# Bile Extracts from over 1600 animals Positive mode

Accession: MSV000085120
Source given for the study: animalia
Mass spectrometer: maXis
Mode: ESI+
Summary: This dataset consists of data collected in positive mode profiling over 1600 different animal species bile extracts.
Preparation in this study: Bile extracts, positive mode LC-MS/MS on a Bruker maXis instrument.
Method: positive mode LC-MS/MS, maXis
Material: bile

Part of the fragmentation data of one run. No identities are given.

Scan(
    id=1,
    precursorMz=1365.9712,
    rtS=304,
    moz=[412.281,413.300,414.297,415.305,430.293,431.292,432.307,433.311,434.303,448.304,449.307,450.319,451.325,466.312,467.279,467.322,470.285,472.302,473.304,899.633,900.643,916.649],
    int=[73,48,466,164,206,95,999,255,45,160,48,506,170,414,53,183,59,429,56,120,112,72]
)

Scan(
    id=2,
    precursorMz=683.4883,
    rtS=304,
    moz=[158.081,163.153,175.149,201.162,215.180,278.170,321.253,332.227,339.261,340.273,367.244,412.281,413.304,414.298,415.231,415.302,431.315,432.312,433.309,450.318,472.304,473.314],
    int=[68,53,39,46,42,43,42,42,112,84,39,108,247,999,41,421,128,280,138,50,241,125]
)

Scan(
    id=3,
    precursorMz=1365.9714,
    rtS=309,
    moz=[414.299,415.303,432.309,433.313,450.319,451.323,452.324,466.315,472.298,899.639,900.641,916.652,917.658],
    int=[306,84,316,85,999,290,46,54,28,61,37,45,24]
)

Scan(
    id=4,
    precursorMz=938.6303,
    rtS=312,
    moz=[413.301,414.306,415.308,416.315,431.314,432.316,433.318,434.324,450.319,471.302,472.303,473.306,474.307,488.295,489.316,490.319,491.322,507.326],
    int=[903,999,275,32,661,716,202,37,30,35,574,144,30,77,898,270,52,24]
)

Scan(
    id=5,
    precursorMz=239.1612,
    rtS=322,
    moz=[111.045,120.018,121.029,125.013,133.024,135.042,136.048,148.995,149.022,150.029,163.039,164.009,164.039,165.034,167.023,197.110],
    int=[31,29,45,30,77,230,34,62,509,125,999,32,188,44,32,30]
)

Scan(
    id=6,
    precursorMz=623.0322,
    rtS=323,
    moz=[125.991,287.944,289.943,292.921,329.955,331.955,351.955,371.963,393.971,395.956,413.976,415.972,455.988,457.979,475.994,477.992,478.987,540.007,541.014,558.016,559.015,623.033],
    int=[43,53,73,39,44,118,86,45,203,41,124,140,225,81,233,343,72,999,106,312,57,868]
)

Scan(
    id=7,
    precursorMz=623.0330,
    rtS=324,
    moz=[125.993,289.944,290.931,291.940,331.956,351.957,353.952,373.963,393.970,413.978,415.975,455.993,457.985,475.996,477.988,478.997,539.899,540.005,541.012,558.021,559.015,623.032],
    int=[60,80,53,43,100,73,44,42,208,139,130,199,82,207,400,58,61,871,125,401,41,999]
)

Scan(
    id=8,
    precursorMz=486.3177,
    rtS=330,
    moz=[158.074,161.130,189.162,201.162,215.171,227.148,227.180,228.186,241.197,319.241,337.248,339.272,367.293,412.280,413.275,414.301,427.317,429.326,445.325,470.279,471.304,486.315],
    int=[9,12,8,8,11,9,10,8,8,11,10,10,8,11,42,15,12,8,11,13,22,999]
)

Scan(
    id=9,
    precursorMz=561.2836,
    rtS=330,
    moz=[95.084,123.068,141.007,142.938,190.162,201.170,203.187,215.183,225.147,264.064,321.235,321.259,339.274,383.316,386.355,441.330,461.310,464.281,486.267,494.292,504.260,561.284],
    int=[48,45,60,719,64,73,62,50,45,45,59,67,44,50,45,86,60,46,43,62,56,999]
)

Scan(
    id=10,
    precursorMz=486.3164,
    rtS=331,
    moz=[109.097,126.023,149.086,184.073,213.169,227.149,255.192,309.216,319.246,337.243,338.261,412.286,413.282,414.263,414.312,427.311,428.324,431.279,470.292,471.307,484.289,486.317],
    int=[23,23,27,81,29,38,24,25,31,70,24,101,101,39,32,24,33,33,79,103,41,999]
)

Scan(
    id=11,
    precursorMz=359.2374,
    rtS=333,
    moz=[95.088,109.090,109.103,121.098,133.097,135.123,147.117,159.111,161.135,175.150,185.113,189.160,193.123,195.139,202.953,211.152,249.158,265.206,285.188,286.202,357.276,359.239],
    int=[35,65,101,61,42,44,50,34,75,52,39,39,39,64,34,60,46,45,97,35,44,999]
)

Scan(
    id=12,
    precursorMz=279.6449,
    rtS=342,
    moz=[107.083,112.994,119.090,121.103,125.004,133.976,135.113,149.013,161.138,172.919,181.012,184.073,193.123,200.102,216.976,217.985,219.060,229.981,240.095,254.986,277.210,277.275],
    int=[97,68,63,97,97,60,69,104,77,66,103,999,89,65,112,71,67,64,385,70,103,101]
)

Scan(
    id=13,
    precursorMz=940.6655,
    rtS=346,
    moz=[104.107,184.073,502.329,518.320,520.338,521.341,522.343],
    int=[138,383,53,42,999,281,58]
)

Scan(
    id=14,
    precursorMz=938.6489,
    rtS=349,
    moz=[104.105,146.981,184.072,313.275,459.246,460.252,461.258,488.299,489.297,489.328,516.306,518.223,518.319,519.234,519.325,520.337,521.336,542.325],
    int=[48,95,107,69,457,107,21,73,26,23,26,51,999,26,230,182,50,25]
)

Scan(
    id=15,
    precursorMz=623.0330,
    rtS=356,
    moz=[289.942,290.926,291.940,309.948,331.954,333.943,351.958,353.943,354.933,393.969,395.959,413.979,415.970,455.988,457.985,475.995,477.989,478.983,540.003,541.016,558.016,623.029],
    int=[86,53,60,47,81,53,88,51,47,171,50,134,166,213,63,189,415,54,999,122,349,951]
)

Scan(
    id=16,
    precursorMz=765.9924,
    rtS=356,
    moz=[104.014,104.108,105.106,184.068,313.278,459.179,459.249,460.229,460.261,461.261,486.254,496.289,496.343,497.321,518.167,518.322,519.318,520.314,521.320,542.323,544.338,545.351],
    int=[42,424,35,113,41,69,410,49,104,44,36,34,135,49,40,999,171,61,35,51,42,34]
)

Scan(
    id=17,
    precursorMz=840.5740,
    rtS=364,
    moz=[104.107,105.114,118.128,146.982,184.059,339.286,427.312,483.242,485.263,486.267,487.268,488.229,520.337,542.317,544.185,544.247,544.336,544.437,545.341,546.338,557.710,838.442],
    int=[457,42,21,69,22,26,23,20,999,199,32,28,20,26,22,63,868,21,322,76,22,25]
)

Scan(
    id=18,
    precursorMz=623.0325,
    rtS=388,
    moz=[125.993,287.946,289.940,329.958,331.954,333.946,351.959,353.959,373.959,393.971,395.960,413.978,415.968,455.985,457.981,475.994,477.986,478.982,540.004,541.007,558.016,623.033],
    int=[59,114,63,82,143,51,109,69,91,289,60,200,136,199,77,237,384,53,999,127,276,862]
)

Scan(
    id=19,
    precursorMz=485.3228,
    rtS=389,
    moz=[149.021,159.122,189.168,190.073,190.126,209.143,227.182,239.166,301.149,313.263,337.240,337.261,411.317,412.291,413.260,413.294,429.293,430.308,435.346,448.331,470.287,485.316],
    int=[58,77,76,61,63,59,58,83,94,93,64,122,109,76,92,65,63,76,57,57,73,999]
)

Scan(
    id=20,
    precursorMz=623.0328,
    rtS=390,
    moz=[165.089,245.930,289.938,331.952,333.949,351.959,353.957,371.963,393.969,413.977,415.972,455.987,457.990,475.991,477.003,477.991,478.993,540.007,541.007,558.017,559.019,623.033],
    int=[62,43,73,104,48,87,50,44,287,147,126,244,70,214,41,389,52,999,117,344,66,875]
)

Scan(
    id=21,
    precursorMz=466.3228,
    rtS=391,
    moz=[149.025,155.011,158.085,199.144,209.130,211.147,213.163,227.135,229.155,241.197,294.314,295.240,295.320,296.326,312.327,319.238,337.257,392.284,412.282,413.278,448.316,466.321],
    int=[95,161,62,59,69,59,145,104,59,56,999,61,190,66,249,148,202,67,138,48,59,122]
)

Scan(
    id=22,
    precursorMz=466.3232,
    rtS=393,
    moz=[107.088,149.021,158.085,191.145,199.149,203.136,209.115,209.135,210.135,213.162,214.170,227.127,294.312,295.277,295.312,312.324,313.323,319.241,337.249,338.253,412.284,413.293],
    int=[95,77,112,67,139,72,114,158,70,169,76,80,999,74,226,275,96,167,381,156,319,70]
)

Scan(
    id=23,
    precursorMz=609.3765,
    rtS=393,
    moz=[164.932,175.050,200.952,301.139,302.143,303.151,331.222,332.227,333.220],
    int=[44,22,26,422,68,29,999,276,38]
)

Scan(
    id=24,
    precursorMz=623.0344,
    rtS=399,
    moz=[269.939,289.942,290.926,291.940,301.143,331.950,351.958,352.940,353.956,373.962,393.968,413.975,415.971,455.979,457.978,475.990,477.985,478.981,540.007,541.005,558.017,623.031],
    int=[54,69,57,61,111,117,87,61,63,53,265,143,133,177,70,257,304,56,999,101,292,733]
)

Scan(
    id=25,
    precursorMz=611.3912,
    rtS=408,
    moz=[301.060,301.139,302.140,333.239,334.243,335.248],
    int=[24,526,107,999,220,27]
)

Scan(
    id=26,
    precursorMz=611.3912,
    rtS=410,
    moz=[301.137,302.141,303.130,319.147,333.238,334.241,335.236,336.250,351.180],
    int=[646,80,21,21,999,267,24,23,28]
)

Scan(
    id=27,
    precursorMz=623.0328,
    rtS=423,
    moz=[204.973,287.943,289.945,290.934,331.952,351.944,351.965,353.955,373.973,393.970,395.964,413.974,415.969,455.990,457.982,475.989,477.991,540.006,541.005,558.019,559.020,623.031],
    int=[59,57,113,70,130,66,68,118,65,268,99,171,226,306,83,188,529,999,113,331,53,963]
)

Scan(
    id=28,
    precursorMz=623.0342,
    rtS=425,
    moz=[289.940,329.952,331.953,332.936,351.966,352.949,353.956,373.962,393.968,413.974,415.975,435.980,455.986,457.988,475.993,477.988,478.981,540.004,541.013,558.019,559.029,623.031],
    int=[106,55,88,45,101,54,55,76,347,185,213,46,211,134,330,492,60,989,148,337,68,999]
)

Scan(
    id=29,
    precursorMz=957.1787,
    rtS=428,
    moz=[245.009,245.076,247.011,299.124,300.129,489.083,490.085,491.079,492.084,493.079],
    int=[42,25,45,161,25,999,226,688,126,98]
)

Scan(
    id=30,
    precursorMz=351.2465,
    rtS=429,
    moz=[95.992,111.009,123.111,161.019,177.126,184.075,189.985,200.039,221.113,222.120,264.269,307.133,310.275,327.170,351.248],
    int=[39,42,38,37,51,330,33,34,999,113,43,55,61,40,43]
)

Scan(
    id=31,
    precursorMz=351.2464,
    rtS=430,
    moz=[96.023,107.090,135.000,174.990,177.121,184.071,221.071,221.114,222.113,223.124,229.070,243.219,247.017,263.152,264.256,307.129,310.273,326.160,327.154,333.231,349.124,349.205],
    int=[33,34,32,38,68,239,95,999,126,35,38,35,30,46,57,48,59,34,47,30,46,58]
)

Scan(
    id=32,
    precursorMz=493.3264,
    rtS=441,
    moz=[140.067,149.015,184.072,185.022,187.084,249.017,313.178,313.276,369.211,375.225,407.223,435.246,436.227,436.266,437.266,466.230,480.274,493.327],
    int=[16,19,112,11,10,9,9,13,18,13,14,10,24,53,20,25,18,999]
)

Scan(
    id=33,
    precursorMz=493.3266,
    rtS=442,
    moz=[104.107,121.091,140.068,184.071,221.051,300.088,375.188,407.218,421.210,422.248,436.257,437.248,462.281,466.203,467.248,477.251,480.237,490.251,493.328],
    int=[12,16,19,63,13,13,31,16,14,16,74,18,13,31,15,20,24,14,999]
)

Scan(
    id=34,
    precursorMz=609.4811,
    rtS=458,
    moz=[203.068,325.207,327.225,328.228,329.232,575.253],
    int=[22,49,999,175,22,30]
)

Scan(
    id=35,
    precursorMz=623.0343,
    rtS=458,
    moz=[204.974,269.929,274.936,289.942,291.943,331.954,351.953,373.967,393.965,413.977,414.963,415.978,455.990,457.988,475.990,477.990,478.983,539.870,540.007,541.000,558.018,623.034],
    int=[57,58,61,106,80,166,109,65,248,172,59,126,192,89,303,404,68,71,999,141,371,983]
)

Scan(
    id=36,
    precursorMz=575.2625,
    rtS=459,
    moz=[149.022,159.076,184.077,203.069,245.080,317.108,355.181,356.175,371.185,373.191,374.207,445.115,446.103,447.142,465.143,519.206,520.161,520.195,521.211,522.206,573.360,575.258],
    int=[81,44,51,151,78,35,140,40,72,197,93,102,35,108,70,170,49,82,528,125,39,999]
)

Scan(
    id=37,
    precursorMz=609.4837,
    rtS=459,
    moz=[203.068,325.211,327.225,328.181,328.229,329.236,521.214],
    int=[54,41,999,35,232,22,24]
)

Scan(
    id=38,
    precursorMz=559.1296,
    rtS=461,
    moz=[134.962,149.003,149.023,150.027,159.079,160.087,171.013,203.075,204.071,225.043,264.247,270.076,287.002,300.069,301.133,357.063,513.249,539.240,540.245,557.127,557.245,559.130],
    int=[37,125,383,171,263,93,37,286,320,41,50,38,56,50,46,63,37,208,208,37,133,999]
)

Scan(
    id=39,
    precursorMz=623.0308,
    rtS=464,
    moz=[125.989,204.972,285.948,287.952,289.945,290.929,311.940,331.956,351.950,393.974,413.978,415.971,455.977,457.970,475.987,477.987,478.984,539.901,540.002,541.009,558.016,623.034],
    int=[56,55,55,65,71,64,60,79,84,247,196,172,172,51,225,390,66,65,999,153,293,939]
)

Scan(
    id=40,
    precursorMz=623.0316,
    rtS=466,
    moz=[269.933,287.945,289.945,290.934,309.953,311.949,331.952,351.955,371.962,393.973,413.979,415.969,455.986,457.984,475.984,477.942,477.991,478.982,540.006,541.000,558.014,623.033],
    int=[65,53,66,67,78,60,160,112,63,252,219,188,267,81,237,78,375,78,999,108,403,745]
)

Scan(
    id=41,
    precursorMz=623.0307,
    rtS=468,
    moz=[287.941,289.939,311.944,329.962,331.956,333.955,351.960,371.970,393.969,395.961,413.979,415.968,455.987,457.989,475.996,477.987,478.986,540.006,541.005,558.016,559.021,623.033],
    int=[54,94,54,97,119,63,71,49,283,56,135,122,151,78,199,397,50,999,171,384,47,854]
)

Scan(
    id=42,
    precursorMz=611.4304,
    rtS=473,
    moz=[104.992,125.021,126.054,134.999,159.003,162.994,178.996,183.056,186.063,189.159,200.952,201.008,201.072,221.003,239.019,379.902,474.346,506.213,567.304,609.232,609.372,611.427],
    int=[15,19,13,22,15,14,20,14,14,16,61,17,51,19,30,13,13,14,13,19,454,999]
)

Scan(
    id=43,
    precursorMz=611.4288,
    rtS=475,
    moz=[118.972,184.059,200.949,201.072,202.078,220.991,255.226,270.989,331.218,387.102,549.356,609.286,609.377,611.422],
    int=[53,55,175,110,48,59,67,59,57,48,62,133,792,999]
)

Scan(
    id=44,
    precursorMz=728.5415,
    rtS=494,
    moz=[104.106,159.108,184.073,185.066,187.110,200.951,209.133,213.164,227.146,241.192,243.166,319.174,319.244,320.227,337.252,338.251,412.282,413.263,413.281,542.479,667.468,725.571],
    int=[40,57,999,46,41,80,93,64,69,67,44,39,87,38,248,86,206,51,60,43,43,38]
)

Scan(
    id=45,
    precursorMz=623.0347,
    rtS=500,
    moz=[216.919,226.955,291.940,292.924,329.951,331.957,351.959,353.958,373.964,393.968,411.975,413.974,415.969,455.991,475.992,477.988,478.969,478.999,540.008,541.004,558.018,623.030],
    int=[52,69,54,71,72,115,134,59,57,216,73,141,161,213,303,355,54,60,999,104,244,734]
)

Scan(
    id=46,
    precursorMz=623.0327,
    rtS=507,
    moz=[206.971,216.915,269.936,289.947,290.930,301.140,311.945,331.952,351.966,393.967,413.974,415.958,455.985,457.985,475.997,477.988,478.990,539.920,540.006,541.006,558.005,623.031],
    int=[64,68,103,87,100,89,83,86,117,330,184,158,245,135,227,319,68,90,999,104,285,727]
)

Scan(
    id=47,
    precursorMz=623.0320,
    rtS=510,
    moz=[216.923,216.941,226.953,250.917,289.950,329.955,331.951,351.972,353.949,393.970,413.973,415.953,455.981,457.977,476.004,477.984,539.928,540.004,541.013,557.970,558.017,623.029],
    int=[117,103,104,87,102,90,211,95,86,287,169,184,148,102,159,475,146,999,126,120,455,685]
)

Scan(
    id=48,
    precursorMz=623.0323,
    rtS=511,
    moz=[135.006,158.967,216.918,226.948,351.959,393.967,395.966,411.980,413.975,415.973,455.971,476.001,476.997,477.991,494.005,511.279,540.010,540.994,541.018,557.929,558.016,623.034],
    int=[70,62,101,139,130,135,92,65,163,206,169,174,65,358,65,80,877,160,138,68,277,999]
)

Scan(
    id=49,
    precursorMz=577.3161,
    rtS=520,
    moz=[476.261,507.267,510.276,535.269,536.157,536.270,537.276,577.315],
    int=[27,22,21,999,34,405,77,723]
)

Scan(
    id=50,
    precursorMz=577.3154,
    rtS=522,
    moz=[135.003,150.058,184.890,242.850,244.983,301.122,304.960,310.922,463.275,507.273,510.286,534.258,535.124,535.270,536.146,536.275,537.244,577.316],
    int=[55,28,41,31,80,37,35,29,34,29,78,35,70,999,43,387,62,799]
)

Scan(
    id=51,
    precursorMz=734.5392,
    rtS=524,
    moz=[158.966,184.073,185.076,200.949,226.951,325.219,326.903,404.919,454.232,454.288,455.216,455.295,456.309,732.522,734.541],
    int=[55,999,61,62,65,26,31,20,37,187,20,68,23,40,512]
)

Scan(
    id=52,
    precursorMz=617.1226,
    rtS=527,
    moz=[158.965,161.114,184.890,200.938,216.925,218.915,223.944,226.946,231.076,335.230,560.243,614.274,617.118],
    int=[66,38,38,54,74,61,36,98,36,42,43,54,999]
)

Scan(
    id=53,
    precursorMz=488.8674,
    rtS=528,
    moz=[134.998,158.021,158.964,216.919,226.949,243.942,252.889,299.011,347.226,413.239,470.286,471.300,486.124,487.108],
    int=[393,248,791,660,999,205,194,196,216,219,279,296,253,202]
)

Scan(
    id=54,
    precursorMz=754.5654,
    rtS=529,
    moz=[146.978,158.966,184.003,184.073,200.950,216.923,218.920,226.950,269.223,326.901,389.305,470.288,471.260,471.302,549.478,570.529,571.482,571.537,614.571,694.514,697.515,754.561],
    int=[63,104,46,999,47,75,44,248,41,42,42,230,45,50,40,64,38,73,49,40,37,146]
)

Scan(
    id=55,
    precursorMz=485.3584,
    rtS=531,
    moz=[135.000,158.965,170.970,184.889,215.031,216.923,226.953,413.253,470.262,485.358],
    int=[47,78,49,69,49,51,47,45,47,999]
)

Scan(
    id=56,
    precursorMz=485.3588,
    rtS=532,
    moz=[109.097,216.924,226.945,413.266,447.328,455.359,470.257,483.559,485.357],
    int=[53,102,57,48,66,54,40,45,999]
)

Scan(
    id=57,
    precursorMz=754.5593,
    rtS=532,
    moz=[104.108,146.982,158.963,184.074,200.948,216.924,226.947,266.271,315.263,389.266,389.303,470.278,551.515,570.473,570.507,571.466,571.521,572.542,613.551,694.537,695.459,754.570],
    int=[54,214,61,999,67,161,173,54,41,49,84,74,106,71,69,44,76,42,93,84,57,107]
)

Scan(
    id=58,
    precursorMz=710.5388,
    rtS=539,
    moz=[174.952,190.923,200.905,200.952,218.915,226.945,270.976,291.841,300.893,302.891,310.831,336.928,379.254,454.119,454.293,455.256,455.297,456.301,510.271,634.880,708.502,710.531],
    int=[50,42,42,510,75,75,60,42,50,47,60,110,42,65,999,176,430,67,99,44,44,680]
)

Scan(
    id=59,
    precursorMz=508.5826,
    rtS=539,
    moz=[135.001,148.944,158.958,176.064,184.083,184.883,236.214,236.239,237.242,243.939,254.249,256.311,258.916,264.276,274.017,282.275,371.165,385.175,508.581],
    int=[43,28,26,28,26,32,25,65,31,43,26,26,26,72,29,50,30,27,999]
)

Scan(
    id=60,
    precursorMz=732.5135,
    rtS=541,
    moz=[158.961,184.027,184.075,185.070,190.929,200.952,213.126,216.921,226.947,248.223,252.874,326.882,342.910,343.928,394.883,420.885,454.285,476.275,477.230,477.272,478.284,497.350],
    int=[86,61,999,109,57,190,45,79,181,38,36,36,41,37,42,38,196,377,45,64,66,44]
)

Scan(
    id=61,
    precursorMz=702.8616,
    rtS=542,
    moz=[135.003,158.963,184.033,184.070,192.921,200.951,216.928,218.922,226.891,226.949,227.951,244.974,294.933,349.204,362.853,471.034,510.252],
    int=[55,239,62,699,73,83,81,43,51,999,43,62,81,43,51,43,54]
)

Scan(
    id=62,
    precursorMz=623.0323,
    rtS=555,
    moz=[158.960,216.916,226.951,267.938,289.936,291.951,331.953,351.969,393.970,413.975,415.969,416.951,455.986,475.992,477.990,539.879,539.915,539.994,540.994,558.015,620.473,623.030],
    int=[116,432,334,135,260,122,145,110,278,421,205,113,432,342,676,135,110,999,113,366,109,863]
)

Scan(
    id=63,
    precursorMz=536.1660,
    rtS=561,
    moz=[135.003,149.049,167.055,170.045,225.040,239.092,240.091,264.262,270.970,281.049,282.270,299.003,299.060,300.056,301.060,327.966,344.974,345.978,359.031,360.018,415.032,520.410],
    int=[86,93,624,62,86,130,89,242,68,135,96,77,999,188,195,69,295,73,200,71,94,108]
)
